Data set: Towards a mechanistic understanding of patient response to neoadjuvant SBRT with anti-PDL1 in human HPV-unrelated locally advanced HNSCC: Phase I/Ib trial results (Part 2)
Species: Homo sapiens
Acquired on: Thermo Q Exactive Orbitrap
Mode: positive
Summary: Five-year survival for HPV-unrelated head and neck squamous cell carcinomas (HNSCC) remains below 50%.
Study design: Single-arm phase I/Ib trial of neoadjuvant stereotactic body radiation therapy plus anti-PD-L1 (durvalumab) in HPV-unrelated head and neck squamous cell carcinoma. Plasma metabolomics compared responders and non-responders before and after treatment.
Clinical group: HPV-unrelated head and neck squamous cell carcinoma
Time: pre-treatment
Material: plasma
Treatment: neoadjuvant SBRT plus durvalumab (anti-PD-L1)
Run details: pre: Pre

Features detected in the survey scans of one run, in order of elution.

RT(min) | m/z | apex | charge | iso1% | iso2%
3.12 | 116.071 | 2.3e3 | - | - | -
3.12 | 261.131 | 1.8e3 | - | - | -
3.12 | 79.021 | 1.7e3 | - | - | -
3.12 | 248.169 | 1.7e3 | - | - | -
3.13 | 563.427 | 3.8e3 | - | - | -
3.13 | 151.123 | 2.1e3 | - | - | -
3.13 | 187.071 | 1.6e3 | - | - | -
3.13 | 185.007 | 1.5e3 | - | - | -
3.14 | 252.174 | 2.4e3 | - | - | -
3.14 | 135.117 | 1.9e3 | - | - | -
3.14 | 137.107 | 1.9e3 | - | - | -
3.14 | 137.025 | 1.9e3 | - | - | -
3.14 | 195.157 | 1.5e3 | - | - | -
3.14 | 148.987 | 1.4e3 | - | - | -
3.14 | 783.068 | 1.4e3 | - | - | -
3.14 | 290.074 | 1.3e3 | - | - | -
3.15 | 328.321 | 4.8e3 | - | - | -
3.15 | 132.035 | 4.1e3 | - | - | -
3.16 | 140.082 | 6.6e4 | - | - | -
3.16 | 179.093 | 2.9e4 | - | - | -
3.16 | 122.071 | 2.1e4 | - | - | -
3.16 | 137.082 | 7.9e3 | - | - | -
3.16 | 152.082 | 6.4e3 | - | - | -
3.16 | 148.087 | 6.1e3 | - | - | -
3.16 | 380.209 | 5.6e3 | - | - | -
3.16 | 125.084 | 2.7e3 | - | - | -
3.16 | 818.603 | 2.7e3 | - | - | -
3.16 | 274.273 | 2.2e3 | - | - | -
3.16 | 125.107 | 2.0e3 | - | - | -
3.17 | 214.180 | 3.0e3 | - | - | -
3.17 | 91.006 | 1.4e3 | - | - | -
3.18 | 229.199 | 2.4e3 | - | - | -
3.18 | 746.603 | 2.3e3 | - | - | -
3.18 | 457.277 | 1.2e3 | - | - | -
3.19 | 103.955 | 1.6e5 | - | - | -
3.19 | 102.091 | 5.3e4 | - | - | -
3.19 | 86.096 | 1.6e4 | - | - | -
3.19 | 143.118 | 4.9e3 | - | - | -
3.19 | 137.096 | 2.6e3 | - | - | -
3.19 | 192.138 | 2.1e3 | - | - | -
3.19 | 180.138 | 2.0e3 | - | - | -
3.19 | 112.020 | 2.0e3 | - | - | -
3.19 | 188.978 | 1.9e3 | - | - | -
3.19 | 245.099 | 1.7e3 | - | - | -
3.19 | 171.943 | 1.5e3 | - | - | -
3.20 | 520.339 | 3.9e5 | 1 | 29 | 5
3.20 | 542.321 | 1.3e5 | 1 | 31 | -
3.20 | 524.370 | 9.9e4 | 1 | 31 | 6
3.20 | 81.045 | 9.6e4 | - | - | -
3.20 | 140.082 | 9.2e4 | - | - | -
3.20 | 118.086 | 5.0e4 | - | - | -
3.20 | 703.574 | 3.6e4 | - | - | -
3.20 | 546.352 | 3.6e4 | 1 | 28 | -
3.20 | 100.076 | 2.8e4 | - | - | -
3.20 | 785.588 | 2.5e4 | - | - | -
3.20 | 102.066 | 2.2e4 | - | - | -
3.20 | 114.091 | 2.2e4 | - | - | -
3.20 | 99.055 | 2.2e4 | - | - | -
3.20 | 98.071 | 1.8e4 | - | - | -
3.20 | 100.063 | 1.5e4 | - | - | -
3.20 | 71.060 | 1.4e4 | - | - | -
3.20 | 600.279 | 1.2e4 | 1 | 35 | 29
3.20 | 310.310 | 1.2e4 | 1 | 21 | -
3.20 | 152.082 | 1.1e4 | - | - | -
3.20 | 120.055 | 1.0e4 | - | - | -
3.20 | 111.092 | 7.9e3 | - | - | -
3.20 | 570.355 | 7.5e3 | 1 | 40 | -
3.20 | 72.044 | 6.8e3 | - | - | -
3.20 | 675.543 | 6.0e3 | 1 | 50 | -
3.20 | 705.582 | 5.6e3 | - | - | -
3.20 | 233.110 | 5.4e3 | - | - | -
3.20 | 123.055 | 5.3e3 | - | - | -
3.20 | 135.084 | 5.1e3 | - | - | -
3.20 | 150.103 | 5.1e3 | - | - | -
3.20 | 187.126 | 5.1e3 | - | - | -
3.20 | 813.681 | 5.1e3 | 1 | 51 | -
3.20 | 90.507 | 5.0e3 | - | - | -
3.20 | 799.668 | 4.3e3 | - | - | -
3.20 | 155.118 | 3.9e3 | - | - | -
3.20 | 151.097 | 3.5e3 | - | - | -
3.20 | 106.951 | 3.4e3 | - | - | -
3.20 | 610.308 | 3.2e3 | - | - | -
3.20 | 184.133 | 3.1e3 | - | - | -
3.20 | 752.557 | 3.1e3 | - | - | -
3.20 | 299.110 | 2.9e3 | - | - | -
3.20 | 78.031 | 2.7e3 | - | - | -
3.20 | 592.336 | 2.6e3 | - | - | -
3.20 | 164.143 | 2.6e3 | - | - | -
3.20 | 179.063 | 2.2e3 | - | - | -
3.20 | 91.504 | 2.2e3 | - | - | -
3.20 | 139.050 | 2.1e3 | - | - | -
3.20 | 172.103 | 2.0e3 | - | - | -
3.20 | 175.954 | 2.0e3 | - | - | -
3.20 | 231.251 | 1.9e3 | - | - | -
3.20 | 90.091 | 1.9e3 | - | - | -
3.20 | 242.925 | 1.7e3 | - | - | -
3.20 | 794.058 | 1.6e3 | - | - | -
3.20 | 111.066 | 1.5e3 | - | - | -
3.21 | 558.295 | 8.2e3 | 1 | 34 | -
3.21 | 176.953 | 3.8e3 | - | - | -
3.21 | 822.539 | 1.8e3 | - | - | -
3.21 | 773.653 | 1.7e3 | - | - | -
3.22 | 122.924 | 8.2e3 | - | - | -
3.22 | 796.075 | 3.6e3 | - | - | -
3.22 | 123.941 | 3.4e3 | - | - | -
3.22 | 782.060 | 3.1e3 | - | - | -
3.22 | 833.649 | 3.0e3 | - | - | -
3.22 | 562.326 | 2.9e3 | - | - | -
3.22 | 784.077 | 2.8e3 | - | - | -
3.22 | 112.519 | 2.7e3 | - | - | -
3.22 | 820.524 | 2.6e3 | - | - | -
3.22 | 215.125 | 2.2e3 | - | - | -
3.22 | 508.376 | 1.4e3 | - | - | -
3.23 | 217.979 | 7.3e3 | - | - | -
3.23 | 781.051 | 2.1e3 | - | - | -
3.23 | 109.022 | 1.8e3 | - | - | -
3.23 | 86.096 | 1.8e4 | - | - | -
3.23 | 79.990 | 9.3e3 | - | - | -
3.23 | 582.260 | 2.8e3 | - | - | -
3.23 | 808.076 | 2.2e3 | - | - | -
3.23 | 227.154 | 2.2e3 | - | - | -
3.23 | 733.555 | 1.9e3 | - | - | -
3.23 | 841.525 | 1.8e3 | - | - | -
3.23 | 214.253 | 1.6e3 | - | - | -
3.25 | 81.045 | 1.6e5 | 1 | 4 | -
3.25 | 113.071 | 1.3e5 | 1 | 6 | -
3.25 | 84.064 | 9.8e4 | 1 | 2 | -
3.25 | 140.082 | 9.2e4 | - | - | -
3.25 | 99.055 | 5.0e4 | - | - | -
3.25 | 95.060 | 4.1e4 | - | - | -
3.25 | 100.063 | 3.6e4 | - | - | -
3.25 | 97.076 | 3.0e4 | - | - | -
3.25 | 163.098 | 2.9e4 | - | - | -
3.25 | 98.071 | 2.8e4 | - | - | -
3.25 | 110.020 | 2.5e4 | - | - | -
3.25 | 136.087 | 2.4e4 | - | - | -
3.25 | 122.071 | 2.3e4 | - | - | -
3.25 | 71.060 | 2.0e4 | - | - | -
3.25 | 84.044 | 1.6e4 | - | - | -
3.25 | 110.071 | 1.3e4 | - | - | -
3.25 | 84.057 | 1.2e4 | - | - | -
3.25 | 120.055 | 1.1e4 | - | - | -
3.25 | 85.084 | 9.8e3 | - | - | -
3.25 | 72.044 | 9.2e3 | - | - | -
3.25 | 149.082 | 8.8e3 | - | - | -
3.25 | 109.076 | 8.2e3 | - | - | -
3.25 | 76.039 | 7.6e3 | - | - | -
3.25 | 82.065 | 7.5e3 | - | - | -
3.25 | 100.039 | 7.1e3 | - | - | -
3.25 | 85.076 | 6.7e3 | - | - | -
3.25 | 96.056 | 6.2e3 | - | - | -
3.25 | 218.103 | 6.2e3 | - | - | -
3.25 | 159.076 | 5.6e3 | - | - | -
3.25 | 135.066 | 4.6e3 | - | - | -
3.25 | 167.093 | 4.3e3 | - | - | -
3.25 | 87.055 | 4.1e3 | - | - | -
3.25 | 196.865 | 3.9e3 | - | - | -
3.25 | 131.081 | 3.8e3 | - | - | -
3.25 | 790.571 | 3.3e3 | - | - | -
3.25 | 770.565 | 3.3e3 | - | - | -
3.25 | 94.052 | 2.7e3 | - | - | -
3.25 | 112.021 | 2.4e3 | - | - | -
3.25 | 783.068 | 2.2e3 | - | - | -
3.25 | 838.629 | 2.1e3 | - | - | -
3.25 | 225.138 | 2.1e3 | - | - | -
3.25 | 72.081 | 1.9e3 | - | - | -
3.26 | 152.082 | 9.8e3 | - | - | -
3.26 | 224.011 | 3.4e3 | - | - | -
3.26 | 172.152 | 3.3e3 | - | - | -
3.26 | 431.351 | 2.6e3 | - | - | -
3.26 | 628.194 | 2.3e3 | - | - | -
3.26 | 254.190 | 1.9e3 | - | - | -
3.26 | 772.618 | 1.5e3 | - | - | -
3.28 | 642.246 | 1.9e3 | - | - | -
3.28 | 336.326 | 1.9e3 | - | - | -
3.28 | 239.149 | 1.5e3 | - | - | -
3.29 | 642.515 | 6.5e3 | - | - | -
3.29 | 732.608 | 3.8e3 | - | - | -
3.29 | 792.550 | 2.6e3 | - | - | -
3.29 | 746.602 | 1.8e3 | - | - | -
3.29 | 730.593 | 1.7e3 | - | - | -
3.29 | 81.045 | 1.5e5 | - | - | -
3.29 | 113.071 | 1.1e5 | - | - | -
3.29 | 140.082 | 1.0e5 | 1 | 7 | -
3.29 | 99.055 | 4.4e4 | - | - | -
3.29 | 71.060 | 2.3e4 | - | - | -
3.29 | 82.065 | 6.0e3 | - | - | -
3.29 | 97.040 | 2.8e3 | - | - | -
3.29 | 252.195 | 2.2e3 | - | - | -
3.29 | 753.558 | 2.1e3 | - | - | -
3.29 | 526.347 | 1.5e3 | - | - | -
3.30 | 85.040 | 3.3e4 | - | - | -
3.30 | 100.063 | 3.0e4 | - | - | -
3.30 | 104.107 | 1.0e4 | - | - | -
3.30 | 72.068 | 8.9e3 | - | - | -
3.30 | 68.050 | 7.8e3 | - | - | -
3.30 | 745.557 | 2.7e3 | - | - | -
3.30 | 138.995 | 2.6e3 | - | - | -
3.30 | 697.524 | 2.3e3 | - | - | -
3.31 | 598.488 | 9.4e3 | - | - | -
3.31 | 119.089 | 3.0e3 | - | - | -
3.32 | 118.050 | 2.5e3 | - | - | -
3.33 | 107.060 | 3.2e3 | - | - | -
3.33 | 139.074 | 3.1e3 | - | - | -
3.33 | 79.042 | 1.6e3 | - | - | -
3.33 | 70.065 | 1.5e3 | - | - | -
3.34 | 103.955 | 1.6e5 | - | - | -
3.34 | 104.107 | 2.0e4 | - | - | -
3.34 | 756.552 | 1.5e4 | - | - | -
3.34 | 510.436 | 1.2e4 | - | - | -
3.34 | 554.462 | 1.2e4 | 1 | 43 | -
3.34 | 840.523 | 6.0e3 | - | - | -
3.34 | 795.572 | 5.8e3 | - | - | -
3.34 | 839.512 | 4.1e3 | - | - | -
3.34 | 796.617 | 3.9e3 | - | - | -
3.34 | 795.607 | 3.7e3 | - | - | -
3.34 | 430.375 | 3.4e3 | - | - | -
3.34 | 862.508 | 3.2e3 | - | - | -
3.34 | 818.565 | 2.9e3 | - | - | -
3.34 | 240.232 | 2.8e3 | - | - | -
3.34 | 125.107 | 2.7e3 | - | - | -
3.34 | 272.258 | 2.5e3 | - | - | -
3.34 | 125.084 | 2.3e3 | - | - | -
3.34 | 394.352 | 2.1e3 | - | - | -
3.34 | 199.015 | 1.6e3 | - | - | -
3.34 | 658.238 | 1.6e3 | - | - | -
3.34 | 219.873 | 1.4e3 | - | - | -
3.34 | 179.093 | 2.7e4 | 1 | 8 | -
3.34 | 163.098 | 2.1e4 | 1 | 14 | -
3.34 | 198.862 | 3.1e3 | - | - | -
3.34 | 226.951 | 2.4e3 | - | - | -
3.34 | 90.091 | 2.2e3 | - | - | -
3.34 | 829.554 | 2.1e3 | - | - | -
3.34 | 141.066 | 1.7e3 | - | - | -
3.34 | 807.067 | 1.7e3 | - | - | -
3.34 | 113.107 | 1.4e3 | - | - | -
3.34 | 114.066 | 1.3e3 | - | - | -
3.35 | 161.082 | 1.4e4 | - | - | -
3.35 | 135.066 | 4.7e3 | - | - | -
3.36 | 84.057 | 1.2e4 | - | - | -
3.36 | 466.410 | 1.0e4 | - | - | -
3.36 | 471.365 | 6.6e3 | - | - | -
3.36 | 112.021 | 3.3e3 | - | - | -
3.36 | 155.154 | 2.9e3 | - | - | -
3.36 | 182.018 | 2.0e3 | - | - | -
3.36 | 218.978 | 1.9e3 | - | - | -
3.37 | 427.339 | 7.9e3 | 1 | 23 | -
3.37 | 120.102 | 2.7e3 | - | - | -
3.37 | 130.050 | 1.7e3 | - | - | -
3.38 | 366.373 | 1.9e4 | 1 | 26 | -
3.38 | 132.003 | 1.5e4 | - | - | -
3.38 | 215.983 | 1.2e4 | - | - | -
3.38 | 422.384 | 9.5e3 | - | - | -
3.38 | 148.993 | 4.8e3 | - | - | -
3.38 | 236.998 | 4.5e3 | - | - | -
3.38 | 219.976 | 2.8e3 | - | - | -
3.38 | 784.076 | 2.1e3 | - | - | -
3.38 | 165.925 | 2.0e3 | - | - | -
3.38 | 230.140 | 1.9e3 | - | - | -
3.38 | 178.159 | 1.8e3 | - | - | -
3.39 | 124.087 | 3.5e5 | 1 | 6 | -
3.39 | 103.955 | 2.3e5 | - | - | -
3.39 | 80.948 | 1.5e5 | - | - | -
3.39 | 105.953 | 9.8e4 | - | - | -
3.39 | 121.974 | 5.2e4 | - | - | -
3.39 | 111.020 | 5.2e4 | - | - | -
3.39 | 82.945 | 4.8e4 | - | - | -
3.39 | 239.117 | 4.1e4 | - | - | -
3.39 | 171.149 | 3.0e4 | - | - | -
3.39 | 383.313 | 2.6e4 | - | - | -
3.39 | 701.558 | 1.8e4 | 1 | 58 | -
3.39 | 325.321 | 1.6e4 | - | - | -
3.39 | 378.357 | 1.6e4 | - | - | -
3.39 | 704.577 | 1.5e4 | - | - | -
3.39 | 834.598 | 1.2e4 | - | - | -
3.39 | 789.618 | 1.0e4 | 1 | 28 | -
3.39 | 182.985 | 1.0e4 | - | - | -
3.39 | 138.906 | 9.8e3 | - | - | -
3.39 | 811.667 | 9.6e3 | 1 | 67 | -
3.39 | 96.922 | 9.3e3 | - | - | -
3.39 | 768.589 | 9.3e3 | - | - | -
3.39 | 768.552 | 8.9e3 | 1 | 68 | -
3.39 | 830.566 | 8.8e3 | - | - | -
3.39 | 731.605 | 8.4e3 | - | - | -
3.39 | 107.967 | 8.3e3 | - | - | -
3.39 | 368.425 | 7.9e3 | 1 | 34 | -
3.39 | 723.540 | 7.6e3 | - | - | -
3.39 | 429.372 | 7.6e3 | - | - | -
3.39 | 203.933 | 7.3e3 | - | - | -
3.39 | 140.904 | 7.0e3 | - | - | -
3.39 | 794.604 | 6.7e3 | - | - | -
3.39 | 813.618 | 6.6e3 | 1 | 47 | -
3.39 | 866.541 | 6.5e3 | 1 | 44 | -
3.39 | 838.508 | 6.2e3 | - | - | -
3.39 | 796.524 | 5.8e3 | 1 | 49 | -
3.39 | 782.060 | 5.7e3 | - | - | -
3.39 | 179.933 | 5.7e3 | - | - | -
3.39 | 213.983 | 5.6e3 | - | - | -
3.39 | 216.981 | 5.3e3 | - | - | -
3.39 | 172.956 | 5.3e3 | - | - | -
3.39 | 759.636 | 5.2e3 | 1 | 56 | -
3.39 | 136.062 | 5.2e3 | - | - | -
3.39 | 128.107 | 4.8e3 | - | - | -
3.39 | 742.572 | 4.8e3 | - | - | -
3.39 | 162.907 | 4.4e3 | - | - | -
3.39 | 225.196 | 4.4e3 | - | - | -
3.39 | 282.279 | 4.1e3 | - | - | -
3.39 | 216.922 | 4.1e3 | - | - | -
3.39 | 604.311 | 4.1e3 | - | - | -
3.39 | 205.017 | 4.0e3 | - | - | -
3.39 | 148.935 | 3.9e3 | - | - | -
3.39 | 778.535 | 3.8e3 | 1 | 79 | -
3.39 | 231.928 | 3.8e3 | - | - | -
3.39 | 807.634 | 3.7e3 | - | - | -
3.39 | 199.180 | 3.7e3 | - | - | -
3.39 | 140.011 | 3.6e3 | - | - | -
3.39 | 131.962 | 3.6e3 | - | - | -
3.39 | 140.991 | 3.4e3 | - | - | -
3.39 | 282.168 | 3.3e3 | - | - | -
3.39 | 261.130 | 3.2e3 | - | - | -
3.39 | 129.958 | 3.2e3 | - | - | -
3.39 | 181.930 | 3.2e3 | - | - | -
3.39 | 746.604 | 3.1e3 | - | - | -
3.39 | 740.522 | 3.1e3 | - | - | -
3.39 | 190.902 | 3.1e3 | - | - | -
3.39 | 797.587 | 3.1e3 | - | - | -
3.39 | 809.649 | 2.9e3 | - | - | -
3.39 | 231.251 | 2.8e3 | - | - | -
3.39 | 468.419 | 2.7e3 | - | - | -
3.39 | 733.556 | 2.7e3 | - | - | -
3.39 | 226.035 | 2.7e3 | - | - | -
3.39 | 833.650 | 2.6e3 | - | - | -
3.39 | 228.232 | 2.5e3 | - | - | -
3.39 | 512.467 | 2.4e3 | - | - | -
3.39 | 770.601 | 2.3e3 | - | - | -
3.39 | 103.075 | 2.3e3 | - | - | -
3.39 | 766.536 | 2.3e3 | - | - | -
3.39 | 842.523 | 2.1e3 | - | - | -
3.39 | 172.169 | 2.1e3 | - | - | -
3.39 | 135.003 | 2.1e3 | - | - | -
3.39 | 730.537 | 2.0e3 | - | - | -
3.39 | 109.022 | 2.0e3 | - | - | -
3.39 | 792.586 | 2.0e3 | - | - | -
3.39 | 256.263 | 2.0e3 | - | - | -
3.39 | 837.619 | 1.9e3 | - | - | -
3.39 | 206.894 | 1.8e3 | - | - | -
3.39 | 820.581 | 1.8e3 | - | - | -
3.39 | 70.048 | 1.8e3 | - | - | -
3.40 | 90.977 | 3.4e4 | - | - | -
3.40 | 158.964 | 7.2e3 | - | - | -
3.40 | 163.001 | 5.7e3 | - | - | -
3.40 | 98.919 | 4.0e3 | - | - | -
3.40 | 110.522 | 3.4e3 | - | - | -
3.40 | 790.535 | 2.6e3 | - | - | -
3.40 | 570.354 | 2.3e3 | - | - | -
3.40 | 195.993 | 2.1e3 | - | - | -
3.40 | 98.961 | 1.8e3 | - | - | -
3.40 | 746.567 | 1.6e3 | - | - | -
3.40 | 310.310 | 6.9e4 | 1 | 21 | -
3.40 | 339.287 | 5.0e3 | - | - | -
3.40 | 746.509 | 2.5e3 | - | - | -
3.40 | 482.404 | 2.3e3 | - | - | -
3.41 | 154.990 | 7.2e3 | - | - | -
3.41 | 744.589 | 2.9e3 | - | - | -
3.41 | 835.664 | 1.8e3 | - | - | -
3.41 | 752.556 | 1.8e3 | - | - | -
3.41 | 754.059 | 1.2e3 | - | - | -
3.42 | 123.964 | 7.8e3 | - | - | -
3.42 | 160.996 | 4.8e3 | - | - | -
3.42 | 200.070 | 4.1e3 | - | - | -
3.42 | 786.657 | 3.6e3 | - | - | -
3.42 | 145.030 | 1.6e3 | - | - | -
3.43 | 136.087 | 2.4e4 | - | - | -
3.43 | 133.063 | 3.3e3 | - | - | -
3.43 | 197.103 | 3.2e3 | - | - | -
3.43 | 364.357 | 2.6e3 | - | - | -
3.43 | 212.201 | 2.2e3 | - | - | -
3.43 | 144.837 | 2.1e3 | - | - | -
3.43 | 91.504 | 2.0e3 | - | - | -
3.43 | 175.954 | 1.9e3 | - | - | -
3.43 | 340.348 | 1.4e3 | - | - | -
3.43 | 224.988 | 1.3e3 | - | - | -
3.44 | 104.107 | 3.5e4 | - | - | -
3.44 | 179.093 | 3.1e4 | - | - | -
3.44 | 122.924 | 7.3e3 | - | - | -
3.44 | 79.990 | 7.0e3 | - | - | -
3.44 | 132.035 | 4.8e3 | - | - | -
3.44 | 174.090 | 2.7e3 | - | - | -
3.44 | 157.988 | 2.4e3 | - | - | -
3.44 | 106.957 | 2.3e3 | - | - | -
3.44 | 375.214 | 2.2e3 | - | - | -
3.44 | 369.428 | 2.2e3 | - | - | -
3.44 | 78.031 | 1.8e3 | - | - | -
3.45 | 81.045 | 1.5e5 | 1 | 4 | -
3.45 | 113.071 | 1.0e5 | 1 | 5 | -
3.45 | 140.082 | 9.5e4 | - | - | -
3.45 | 84.064 | 7.7e4 | - | - | -
3.45 | 99.055 | 5.0e4 | - | - | -
3.45 | 163.098 | 2.8e4 | - | - | -
3.45 | 98.071 | 2.6e4 | - | - | -
